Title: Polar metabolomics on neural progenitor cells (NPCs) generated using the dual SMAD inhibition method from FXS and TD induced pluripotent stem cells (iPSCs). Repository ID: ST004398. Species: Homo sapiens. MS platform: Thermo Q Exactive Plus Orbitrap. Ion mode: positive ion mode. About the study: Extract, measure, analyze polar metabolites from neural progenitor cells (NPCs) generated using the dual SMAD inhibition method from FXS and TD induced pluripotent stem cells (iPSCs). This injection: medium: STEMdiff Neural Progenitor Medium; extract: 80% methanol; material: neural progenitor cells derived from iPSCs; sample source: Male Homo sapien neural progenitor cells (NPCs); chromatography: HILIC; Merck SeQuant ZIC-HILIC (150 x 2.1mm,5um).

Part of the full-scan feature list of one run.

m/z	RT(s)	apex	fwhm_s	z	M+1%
256.263	856	3.3e4	16	-	-
169.086	858	5.6e4	157	-	-
255.232	858	4.4e4	19	-	-
197.117	858	3.8e4	27	-	-
284.295	858	3.6e4	16	-	-
198.124	858	3.3e4	9	-	-
115.054	859	4.4e4	81	-	-
141.077	859	3.7e4	20	-	-
181.086	859	3.6e4	49	-	-
222.149	859	3.5e4	22	-	-
186.222	861	5.4e4	105	-	-
302.966	861	3.9e4	26	-	-
221.023	861	3.5e4	10	-	-
251.164	861	3.2e4	16	-	-
377.229	862	4.2e4	19	-	-
255.159	862	3.4e4	30	-	-
140.071	864	4.1e4	50	-	-
115.050	864	3.6e4	7	-	-
199.108	864	3.5e4	35	-	-
115.076	865	4.5e4	101	-	-
232.169	865	4.2e4	32	-	-
139.098	865	4.1e4	16	-	-
137.096	865	3.7e4	40	-	-
120.102	865	3.1e4	13	-	-
226.904	866	4.3e4	60	-	-
160.181	866	4.1e4	14	-	-
181.097	866	3.8e4	40	-	-
228.196	866	3.2e4	10	-	-
186.185	868	3.7e4	9	-	-
227.128	868	3.6e4	16	-	-
223.154	869	4.0e4	20	-	-
177.113	869	3.4e4	10	-	-
190.050	871	4.6e4	43	-	-
448.290	871	4.4e4	92	-	-
85.040	871	4.4e4	81	-	-
227.164	871	4.3e4	23	-	-
239.106	871	4.0e4	19	-	-
97.085	871	3.6e4	10	-	-
201.112	871	3.3e4	16	-	-
197.129	872	4.4e4	36	-	-
389.345	872	3.7e4	30	-	-
253.216	872	3.2e4	9	-	-
454.870	874	4.7e4	50	-	-
123.092	874	4.3e4	33	-	-
137.107	874	4.0e4	39	-	-
244.902	874	3.9e4	13	-	-
111.081	874	3.7e4	37	-	-
204.123	874	3.2e4	13	-	-
166.123	875	5.3e4	45	-	-
176.093	875	4.4e4	72	-	-
251.070	875	3.8e4	12	-	-
88.096	875	3.8e4	79	-	-
129.070	875	3.3e4	14	-	-
236.149	876	4.5e4	17	-	-
213.148	876	3.9e4	58	-	-
150.027	878	5.8e4	160	-	-
155.982	878	5.1e4	68	-	-
142.098	878	3.9e4	40	-	-
378.901	878	3.8e4	24	-	-
161.082	879	4.1e4	58	-	-
160.133	879	3.6e4	13	-	-
83.050	879	3.6e4	13	-	-
178.098	881	5.0e4	150	-	-
238.180	882	4.4e4	85	-	-
202.918	882	4.2e4	52	-	-
223.180	882	3.1e4	10	-	-
211.169	884	3.9e4	91	-	-
182.093	884	3.9e4	48	-	-
181.031	885	8.4e4	171	-	-
180.045	885	3.5e4	12	-	-
157.086	885	3.2e4	13	-	-
217.950	887	9.1e4	193	-	-
377.229	887	5.4e4	91	-	-
74.099	887	5.4e4	17	-	-
142.052	887	5.3e4	85	-	-
195.974	887	5.3e4	128	-	-
163.033	887	5.0e4	62	-	-
177.113	887	3.6e4	9	-	-
187.097	888	4.5e4	89	-	-
297.242	888	4.3e4	39	-	-
389.345	888	4.3e4	9	-	-
151.075	888	3.8e4	9	-	-
139.112	888	3.3e4	14	-	-
121.101	889	4.5e4	108	-	-
139.098	889	4.1e4	53	-	-
255.195	889	3.9e4	14	-	-
171.102	889	3.6e4	10	-	-
232.169	889	3.6e4	7	-	-
84.064	889	3.4e4	9	-	-
137.096	891	4.6e4	13	-	-
140.071	891	4.3e4	13	-	-
133.076	891	4.2e4	22	-	-
244.903	891	3.9e4	16	-	-
183.149	891	3.6e4	26	-	-
171.143	891	3.5e4	12	-	-
133.086	891	3.4e4	14	-	-
78.956	892	4.1e4	37	-	-
218.139	892	4.0e4	14	-	-
198.124	892	3.8e4	49	-	-
226.180	894	4.0e4	23	-	-
255.159	894	3.4e4	17	-	-
207.138	895	4.6e4	63	-	-
202.144	895	3.8e4	25	-	-
255.232	897	4.7e4	52	-	-
91.030	897	3.6e4	20	-	-
183.138	897	3.3e4	7	-	-
124.004	898	4.2e4	42	-	-
155.982	898	4.1e4	16	-	-
165.077	900	4.6e4	167	-	-
186.008	900	4.0e4	16	-	-
177.113	900	3.3e4	10	-	-
176.093	902	3.7e4	37	-	-
151.112	902	3.5e4	22	-	-
171.142	904	4.2e4	30	-	-
185.129	904	4.0e4	22	-	-
108.081	904	3.7e4	23	-	-
215.223	904	3.5e4	49	-	-
85.065	904	3.1e4	14	-	-
125.060	905	4.2e4	111	-	-
285.200	905	3.8e4	14	-	-
311.164	907	4.2e4	13	-	-
97.085	907	3.3e4	30	-	-
268.212	908	7.1e4	10	-	-
236.149	908	3.9e4	39	-	-
78.956	908	3.9e4	10	-	-
115.054	908	3.8e4	13	-	-
199.133	908	3.7e4	36	-	-
140.071	908	3.6e4	19	-	-
142.142	908	3.5e4	14	-	-
271.227	910	5.2e4	163	-	-
171.138	910	4.5e4	27	-	-
129.070	910	4.0e4	23	-	-
125.096	910	3.9e4	69	-	-
251.070	910	3.5e4	13	-	-
120.024	911	4.2e4	40	-	-
227.127	911	3.9e4	56	-	-
179.990	911	3.6e4	19	-	-
302.196	911	3.4e4	17	-	-
142.098	911	3.3e4	14	-	-
389.345	913	4.6e4	42	-	-
220.118	913	4.1e4	46	-	-
275.175	913	3.5e4	14	-	-
91.095	913	3.3e4	19	-	-
315.272	914	3.8e4	32	-	-
182.009	914	3.5e4	20	-	-
123.060	914	3.1e4	12	-	-
132.077	915	7.5e4	43	-	-
150.066	917	4.7e4	134	-	-
137.096	917	4.0e4	22	-	-
212.105	917	3.1e4	7	-	-
142.052	918	4.5e4	36	-	-
197.129	918	3.7e4	39	-	-
147.055	920	4.0e4	40	-	-
181.097	920	3.5e4	17	-	-
199.108	920	3.4e4	13	-	-
165.071	921	4.2e4	20	-	-
124.004	921	3.7e4	32	-	-
177.113	921	3.6e4	12	-	-
202.918	923	3.9e4	25	-	-
246.170	923	3.9e4	29	-	-
155.093	923	3.2e4	20	-	-
190.126	924	4.4e4	9	-	-
126.103	924	4.3e4	20	-	-
196.126	924	4.0e4	23	-	-
141.077	924	4.0e4	48	-	-
182.093	925	4.5e4	33	-	-
74.099	925	4.3e4	7	-	-
285.200	925	4.2e4	25	-	-
155.982	925	3.9e4	14	-	-
123.092	925	3.9e4	24	-	-
151.112	925	3.8e4	20	-	-
143.049	928	6.2e4	190	-	-
85.040	928	4.4e4	22	-	-
199.133	928	4.4e4	35	-	-
192.102	928	4.1e4	26	-	-
197.009	930	6.8e4	186	-	-
163.033	931	4.6e4	36	-	-
302.196	931	3.9e4	20	-	-
183.149	931	3.7e4	16	-	-
123.060	931	3.4e4	23	-	-
171.102	933	4.3e4	33	-	-
159.100	933	3.8e4	19	-	-
438.841	933	3.5e4	10	-	-
123.051	934	4.1e4	79	-	-
171.142	934	3.8e4	27	-	-
185.129	936	4.1e4	17	-	-
151.075	936	4.1e4	35	-	-
83.050	936	3.8e4	20	-	-
209.117	936	3.7e4	16	-	-
108.081	936	3.7e4	16	-	-
132.077	937	3.9e5	6	-	-
147.076	937	2.4e5	6	-	-
142.052	938	4.3e4	32	-	-
251.164	938	3.9e4	20	-	-
140.071	938	3.9e4	19	-	-
238.180	938	3.7e4	30	-	-
196.126	941	4.4e4	29	-	-
226.180	941	4.2e4	39	-	-
85.040	943	4.3e4	26	-	-
227.164	943	3.8e4	33	-	-
